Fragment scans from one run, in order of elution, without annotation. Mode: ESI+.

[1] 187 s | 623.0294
m/z:125.991 | rel:102
m/z:269.936 | rel:152
m/z:289.942 | rel:153
m/z:311.946 | rel:109
m/z:331.953 | rel:243
m/z:333.949 | rel:119
m/z:351.959 | rel:220
m/z:353.955 | rel:106
m/z:373.963 | rel:112
m/z:393.969 | rel:415
m/z:413.977 | rel:266
m/z:415.973 | rel:209
m/z:455.986 | rel:251
m/z:475.993 | rel:308
m/z:477.990 | rel:410
m/z:540.005 | rel:739
m/z:558.018 | rel:263
m/z:623.032 | rel:1000

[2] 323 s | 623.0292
m/z:269.936 | rel:149
m/z:289.943 | rel:178
m/z:290.928 | rel:144
m/z:331.952 | rel:319
m/z:351.961 | rel:227
m/z:393.972 | rel:398
m/z:413.977 | rel:222
m/z:415.973 | rel:201
m/z:455.988 | rel:361
m/z:475.996 | rel:332
m/z:477.990 | rel:514
m/z:540.004 | rel:739
m/z:558.019 | rel:337
m/z:623.031 | rel:1000

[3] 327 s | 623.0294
m/z:125.990 | rel:113
m/z:269.936 | rel:138
m/z:289.941 | rel:185
m/z:291.939 | rel:125
m/z:331.953 | rel:254
m/z:351.958 | rel:246
m/z:353.956 | rel:161
m/z:393.970 | rel:367
m/z:413.977 | rel:267
m/z:415.971 | rel:199
m/z:455.988 | rel:295
m/z:475.992 | rel:297
m/z:477.988 | rel:398
m/z:540.007 | rel:829
m/z:558.017 | rel:278
m/z:623.030 | rel:1000

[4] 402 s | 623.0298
m/z:125.990 | rel:172
m/z:289.943 | rel:224
m/z:331.953 | rel:268
m/z:351.961 | rel:227
m/z:393.969 | rel:474
m/z:413.976 | rel:289
m/z:415.973 | rel:249
m/z:455.987 | rel:312
m/z:475.993 | rel:305
m/z:477.990 | rel:464
m/z:540.007 | rel:899
m/z:558.015 | rel:337
m/z:623.030 | rel:1000

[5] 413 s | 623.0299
m/z:289.944 | rel:247
m/z:290.925 | rel:149
m/z:331.952 | rel:281
m/z:351.960 | rel:217
m/z:393.968 | rel:386
m/z:413.978 | rel:340
m/z:415.972 | rel:288
m/z:455.985 | rel:231
m/z:475.994 | rel:319
m/z:477.990 | rel:415
m/z:540.005 | rel:721
m/z:558.015 | rel:277
m/z:623.028 | rel:1000

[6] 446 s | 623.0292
m/z:289.942 | rel:185
m/z:331.953 | rel:284
m/z:393.970 | rel:314
m/z:413.977 | rel:243
m/z:415.975 | rel:233
m/z:455.989 | rel:238
m/z:475.995 | rel:272
m/z:477.989 | rel:458
m/z:540.006 | rel:786
m/z:558.019 | rel:260
m/z:623.030 | rel:1000

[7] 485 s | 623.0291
m/z:125.990 | rel:158
m/z:289.944 | rel:200
m/z:331.953 | rel:261
m/z:351.962 | rel:208
m/z:393.969 | rel:454
m/z:413.977 | rel:359
m/z:455.988 | rel:253
m/z:475.993 | rel:312
m/z:477.988 | rel:402
m/z:540.007 | rel:742
m/z:558.018 | rel:246
m/z:623.031 | rel:1000

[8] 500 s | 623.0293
m/z:289.940 | rel:165
m/z:331.953 | rel:268
m/z:351.958 | rel:188
m/z:393.968 | rel:326
m/z:413.977 | rel:255
m/z:415.972 | rel:218
m/z:455.986 | rel:330
m/z:475.996 | rel:303
m/z:477.989 | rel:469
m/z:540.005 | rel:776
m/z:558.015 | rel:289
m/z:623.031 | rel:1000

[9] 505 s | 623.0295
m/z:289.941 | rel:187
m/z:331.952 | rel:234
m/z:351.958 | rel:193
m/z:393.970 | rel:348
m/z:413.976 | rel:208
m/z:415.971 | rel:252
m/z:455.988 | rel:267
m/z:475.993 | rel:322
m/z:477.989 | rel:354
m/z:540.005 | rel:681
m/z:558.017 | rel:284
m/z:623.029 | rel:1000

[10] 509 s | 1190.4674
m/z:1187.218 | rel:46
m/z:1187.468 | rel:43
m/z:1190.476 | rel:1000

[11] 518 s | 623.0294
m/z:289.942 | rel:166
m/z:331.954 | rel:301
m/z:351.956 | rel:164
m/z:352.945 | rel:165
m/z:393.970 | rel:449
m/z:413.976 | rel:199
m/z:415.973 | rel:173
m/z:455.985 | rel:342
m/z:475.996 | rel:324
m/z:477.990 | rel:407
m/z:540.007 | rel:698
m/z:558.016 | rel:311
m/z:623.031 | rel:1000

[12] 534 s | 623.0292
m/z:269.936 | rel:176
m/z:331.954 | rel:312
m/z:351.960 | rel:199
m/z:393.971 | rel:512
m/z:413.976 | rel:228
m/z:415.973 | rel:155
m/z:455.985 | rel:208
m/z:475.993 | rel:271
m/z:477.990 | rel:441
m/z:540.005 | rel:719
m/z:558.018 | rel:269
m/z:623.032 | rel:1000

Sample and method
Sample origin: Orbicella faveolata
Instrument: impact II
Preparation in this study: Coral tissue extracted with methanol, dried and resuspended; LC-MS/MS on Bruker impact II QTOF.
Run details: time: Winter; material: coral tissue extract
Data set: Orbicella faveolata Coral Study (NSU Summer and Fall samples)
